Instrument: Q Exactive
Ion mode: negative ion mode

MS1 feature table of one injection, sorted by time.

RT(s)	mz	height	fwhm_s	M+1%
437	537.073	2.8e5	9	24
437	449.106	2.5e5	9	29
437	305.052	1.5e5	24	-
437	376.034	1.5e5	10	-
437	368.048	1.1e5	15	-
437	287.041	9.3e4	18	-
437	409.065	4.5e4	16	-
437	235.046	4.3e4	6	-
439	353.037	4.2e5	10	10
439	341.037	1.8e5	10	-
439	349.023	8.4e4	10	-
439	392.064	1.1e5	24	-
439	157.051	6.2e4	15	-
440	289.020	1.5e5	18	-
440	114.020	3.5e5	24	-
440	151.061	2.0e5	15	-
440	270.102	1.9e5	73	-
440	104.035	1.6e5	16	-
440	404.053	1.1e5	17	-
440	360.026	5.3e4	12	-
440	315.017	4.6e4	6	-
442	390.037	5.2e5	12	-
442	408.060	3.2e5	18	-
442	379.033	3.0e5	16	11
442	408.047	2.4e5	23	-
442	361.023	2.4e5	8	-
442	374.054	1.7e5	12	-
442	378.037	6.7e4	13	-
442	431.064	5.2e4	25	-
442	345.028	4.5e5	15	11
442	294.994	1.4e5	15	-
442	344.032	1.2e5	14	-
442	373.023	9.8e4	19	-
442	245.078	9.8e4	12	-
442	129.014	9.4e4	10	-
442	331.031	8.8e4	11	33
442	372.972	8.6e4	15	-
442	129.024	7.4e4	18	-
442	392.049	5.9e4	6	-
443	126.905	1.1e5	10	-
443	129.024	8.7e4	16	-
443	637.071	6.9e4	16	40
443	145.020	5.6e4	7	-
443	171.041	5.3e4	12	-
445	189.091	1.8e5	12	-
445	191.012	1.1e5	37	-
445	216.015	8.8e4	34	-
446	433.080	3.6e5	17	16
446	460.078	2.6e5	16	-
446	228.052	1.0e5	13	-
446	449.075	9.5e4	20	-
446	432.084	9.4e4	13	-
446	186.087	9.0e4	10	-
446	190.950	8.3e4	19	-
446	404.089	8.2e4	22	-
446	389.066	6.1e4	10	-
446	169.099	4.6e4	19	-
448	265.057	3.2e5	16	-
448	205.036	2.6e5	18	-
448	469.084	1.5e5	18	-
448	303.036	1.4e5	24	-
448	191.011	1.4e5	15	-
448	228.999	9.7e4	16	-
448	129.015	9.7e4	18	-
448	187.098	8.4e4	22	-
448	193.036	7.2e4	27	-
448	143.072	7.2e4	222	-
448	478.102	7.1e4	18	-
448	348.029	4.8e4	25	-
448	475.072	4.8e4	16	-
448	101.036	4.6e4	16	-
448	86.033	4.5e4	10	-
448	109.041	4.5e4	6	-
449	272.041	3.5e5	25	-
449	364.083	5.1e4	13	-
449	479.085	4.7e5	19	19
449	405.085	3.5e5	24	17
449	453.089	2.8e5	19	-
449	531.117	2.3e5	12	23
449	462.079	2.3e5	15	22
449	487.095	2.1e5	32	-
449	215.020	1.7e5	16	-
449	477.070	8.3e4	24	-
449	530.120	7.0e4	12	-
449	157.051	5.4e4	15	-
451	505.105	7.8e4	39	-
451	243.051	1.5e5	20	-
451	113.024	1.1e5	33	-
451	784.156	1.1e5	13	-
451	260.054	8.7e4	16	-
451	187.073	5.3e4	13	-
451	125.025	4.6e4	10	-
452	259.046	2.2e5	30	-
452	290.052	1.2e5	28	31
452	287.058	1.0e5	16	-
452	153.020	7.9e4	21	-
452	215.068	7.8e4	16	-
452	137.025	5.0e4	10	-
452	446.076	4.8e4	25	-
452	492.081	4.2e4	27	-
454	471.100	1.1e5	18	-
454	374.079	2.0e5	11	-
454	201.041	1.8e5	49	-
454	141.019	1.1e5	22	-
454	142.051	5.0e4	24	-
454	785.157	5.0e4	7	-
454	175.014	4.5e4	7	-
455	218.036	5.8e5	12	-
455	277.038	4.2e5	18	10
455	475.090	4.0e5	18	-
455	297.047	3.6e5	14	-
455	304.036	2.8e5	14	-
455	276.073	7.7e4	30	-
455	206.020	7.2e4	7	-
455	253.003	6.9e4	9	-
455	399.062	6.6e4	23	-
455	354.014	5.7e4	13	-
455	131.016	5.0e4	13	-
455	146.025	4.5e4	9	-
455	484.095	4.2e4	22	-
457	319.047	5.0e5	15	-
457	293.033	1.3e5	18	-
457	276.041	1.1e5	12	-
457	304.049	7.7e4	15	-
457	432.059	5.2e4	13	-
457	322.059	7.8e4	16	-
457	233.047	5.7e4	14	-
457	466.101	4.8e4	7	-
457	129.058	4.4e4	6	-
457	109.041	4.4e4	7	-
458	228.013	1.1e5	19	-
458	152.981	5.0e4	15	-
460	420.059	3.3e5	19	-
460	324.047	6.5e4	16	-
460	398.059	5.2e5	28	-
460	321.047	2.6e5	18	-
460	416.069	2.0e5	27	-
460	352.053	1.7e5	13	-
460	420.041	9.5e4	20	-
460	145.009	7.8e4	16	-
460	353.093	6.5e4	43	-
460	149.046	6.3e4	19	-
460	413.070	5.8e4	16	-
460	502.105	5.4e4	22	-
460	223.046	5.4e4	26	-
461	438.051	6.0e4	21	-
461	112.988	5.8e5	12	-
461	87.020	3.6e5	15	-
461	259.027	1.5e5	18	-
461	267.029	1.3e5	6	-
461	250.046	8.0e4	18	-
461	131.035	6.8e4	49	-
461	404.065	6.6e4	24	-
461	206.023	6.5e4	13	-
461	217.047	5.1e4	10	-
461	103.999	5.1e4	22	-
461	104.991	4.7e4	13	-
461	435.050	4.6e4	15	-
463	352.089	3.8e5	45	-
463	423.041	5.3e4	19	-
463	295.068	4.8e4	21	-
463	135.045	4.4e4	6	-
464	438.070	1.3e5	25	-
464	349.058	3.5e5	39	-
464	248.046	2.3e5	18	-
464	405.060	1.5e5	24	-
464	129.015	7.2e4	28	-
464	173.029	5.9e4	6	-
464	275.022	4.9e4	16	-
464	208.047	4.6e4	19	-
464	127.015	4.5e4	25	-
464	130.993	4.4e4	10	-
466	144.007	5.1e5	42	-
466	144.030	4.0e5	52	-
466	422.076	2.5e5	49	-
466	134.046	1.2e5	31	-
466	360.039	7.6e4	39	-
466	145.020	7.6e4	21	-
466	100.986	6.9e4	52	-
466	422.039	6.7e4	28	-
466	144.968	6.0e4	12	-
466	275.089	5.9e4	15	-
466	88.012	5.4e4	27	-
466	336.058	5.1e4	25	-
466	172.958	5.1e4	18	-
466	187.098	4.4e4	9	-
466	205.954	4.4e4	9	-
466	171.067	4.3e4	6	-
467	425.058	2.8e5	19	-
467	358.040	5.2e4	22	-
467	394.044	2.7e5	33	-
467	96.009	6.2e4	25	-
467	164.057	6.0e4	12	-
467	142.051	5.1e4	9	-
467	170.997	4.4e4	18	-
469	253.093	1.2e5	15	-
469	141.031	8.1e4	13	-
469	245.043	7.2e4	12	-
469	166.044	5.6e4	40	-
470	351.058	1.3e5	29	-
470	189.052	8.6e4	55	-
470	426.058	7.9e4	27	-
470	153.031	6.4e4	12	-
470	563.108	6.1e4	18	-
472	427.054	2.5e5	24	-
472	275.041	1.9e5	19	-
472	84.009	9.0e4	40	-
472	281.016	7.4e4	16	-
472	152.981	6.7e4	13	-
472	222.992	5.8e4	4	-
472	127.040	5.7e4	22	-
472	135.025	5.0e4	10	-
473	376.101	4.0e5	15	12
473	218.031	3.3e5	40	-
473	158.994	2.0e5	49	-
473	88.988	1.9e5	40	-
473	443.068	9.1e4	25	-
473	423.041	8.1e4	28	-
473	281.249	4.4e4	4	-
475	468.105	4.2e5	12	-
475	439.090	1.5e5	37	-
475	331.050	9.4e4	33	-
475	219.176	1.9e5	54	-
475	382.064	1.6e5	23	-
475	351.022	1.3e5	40	-
475	291.036	1.1e5	19	-
475	80.965	1.0e5	39	-
475	272.089	1.0e5	16	-
475	191.030	8.3e4	6	-
475	229.036	7.7e4	18	-
475	211.035	7.4e4	31	-
475	305.016	7.2e4	30	-
475	424.065	6.8e4	6	-
475	402.030	5.2e4	10	-
475	318.047	5.1e4	6	-
475	216.015	4.7e4	7	-
475	228.999	4.6e4	6	-
475	332.063	4.3e4	15	-
476	128.983	5.1e5	9	-
476	426.071	1.9e5	17	-
476	324.066	1.1e5	22	-
476	144.968	5.1e4	19	-
476	523.075	4.7e4	16	-
476	341.013	4.7e4	12	-
476	179.057	4.7e4	6	-
476	281.028	4.7e4	15	-
478	308.063	9.4e4	13	-
478	419.069	3.4e5	21	17
478	386.035	1.4e5	13	-
478	135.945	1.3e5	51	-
478	392.037	1.3e5	15	25
478	145.021	8.8e4	12	-
478	200.021	6.7e4	7	-
478	441.051	5.7e4	42	-
478	233.155	5.4e4	9	-
478	452.086	5.3e4	6	-
478	235.046	4.9e4	22	-
478	443.014	4.9e4	13	-
478	366.040	4.8e4	16	-
479	381.032	2.9e5	19	-
479	388.034	2.2e5	15	-
479	397.044	1.7e5	16	-
479	129.031	1.0e5	54	-
479	372.039	8.5e4	13	-
479	129.025	6.2e4	13	-
479	263.041	5.8e4	7	-
479	565.008	5.6e4	10	-
479	409.064	5.1e4	18	-
479	428.058	4.6e4	19	-
479	495.112	4.5e4	10	-
479	390.982	4.5e4	21	-
481	172.948	4.7e5	15	-
481	83.014	3.4e5	55	-
481	72.993	2.2e5	19	-
481	387.019	1.2e5	15	22
481	405.030	1.2e5	19	-
481	325.019	1.1e5	16	-
481	372.972	1.1e5	12	-
481	86.025	1.0e5	52	-
481	384.982	6.3e4	13	-
481	344.044	6.1e4	6	-
481	190.949	5.3e4	7	-
481	422.004	5.2e4	18	-
481	380.037	5.1e4	18	-
481	362.027	4.9e4	9	-
481	336.075	4.7e4	3	-
482	112.988	4.4e5	22	-
482	371.048	4.1e5	19	19
482	261.026	3.5e5	18	8
482	164.039	2.6e5	12	-
482	250.987	2.1e5	10	-
482	164.981	2.1e5	18	-
482	389.057	1.7e5	12	-
482	307.031	1.7e5	16	-
482	388.983	1.2e5	8	13
482	387.038	1.2e5	13	-
482	341.037	1.1e5	4	-
482	170.994	1.1e5	19	-
482	313.005	7.9e4	9	-
482	396.045	7.8e4	12	-
482	451.000	7.8e4	9	-
482	359.043	6.4e4	6	-
482	370.064	5.9e4	15	-
482	169.099	5.5e4	24	-
482	425.039	5.5e4	15	-
482	438.052	4.9e4	4	-
482	354.041	4.7e4	15	-
482	248.091	4.3e4	6	-
483	369.008	5.2e5	12	-
483	379.033	4.0e5	20	-
483	287.022	3.5e5	11	14
483	361.023	3.4e5	10	-
483	277.038	3.1e5	10	-
483	390.049	2.5e5	18	17
483	372.027	1.7e5	10	-
483	399.042	1.1e5	18	-
483	335.027	1.1e5	13	-
483	406.993	9.7e4	12	44
483	425.004	7.5e4	12	-
483	343.013	7.3e4	10	-
483	389.018	5.8e4	12	-
483	249.062	5.1e4	9	-
483	400.074	4.3e4	12	-
484	207.015	4.3e5	16	-
484	409.080	4.2e5	24	14
484	148.034	3.4e5	57	-
484	204.015	2.8e5	13	-
484	210.034	2.8e5	31	-
484	395.065	2.7e5	19	-
484	382.053	2.5e5	9	-
484	364.042	2.4e5	9	-
484	170.053	2.2e5	9	-
484	127.999	1.9e5	48	-
484	158.010	1.3e5	13	-
484	384.098	1.3e5	13	-
484	327.017	1.2e5	7	-
484	573.955	1.0e5	13	-
484	349.023	1.0e5	13	-
484	407.028	9.5e4	18	-
484	810.119	8.4e4	10	-
484	131.035	8.2e4	6	-
484	397.063	7.8e4	4	-
484	276.042	7.6e4	10	-
484	137.941	7.4e4	43	-
484	367.033	7.3e4	10	-
484	132.031	7.1e4	10	-
484	146.025	6.7e4	7	-
484	191.090	6.4e4	21	-
484	354.961	6.2e4	4	-
484	377.018	5.9e4	15	-
484	381.068	5.4e4	13	-
484	371.976	5.2e4	4	-
484	397.943	5.2e4	4	-
484	410.060	5.1e4	9	-
484	245.078	5.0e4	13	-
484	360.058	4.9e4	4	-
484	306.038	4.7e4	4	-
484	331.012	4.5e4	4	-
484	544.966	4.5e4	6	-
485	355.012	3.3e5	10	20
485	75.009	4.0e5	16	-
485	287.053	3.8e5	12	14
485	403.557	2.9e5	15	-
485	162.041	2.3e5	54	-
485	350.043	2.0e5	16	-
485	362.054	1.7e5	14	-
485	91.022	1.6e5	33	-
485	333.028	1.5e5	10	-
485	95.980	1.2e5	39	-
485	360.027	1.2e5	11	-
485	217.017	1.1e5	22	-
485	323.027	1.0e5	10	-
485	96.978	1.0e5	36	-
485	286.026	9.9e4	9	-
485	403.062	9.1e4	24	-
485	370.012	9.1e4	11	-
485	171.140	9.1e4	9	-
485	394.068	8.3e4	22	-
485	354.016	8.2e4	11	-
485	254.698	7.5e4	6	-
485	382.036	6.6e4	7	-
485	406.032	6.0e4	4	-
485	527.106	5.7e4	15	-
485	285.026	5.6e4	12	-
485	389.037	5.5e4	10	-
485	332.032	5.3e4	12	-
485	502.981	4.9e4	4	-
485	367.016	4.3e4	9	-
485	395.029	4.2e4	13	-
486	362.042	5.1e5	9	-
486	399.938	4.1e5	14	-
486	380.052	3.7e5	9	-
486	380.065	2.6e5	10	-
486	378.998	2.3e5	10	18
486	456.976	5.1e4	10	-
487	144.002	5.5e5	21	-
487	367.070	3.1e5	7	-
487	289.038	2.8e5	16	-
487	359.024	2.3e5	10	-
487	165.020	2.1e5	42	-
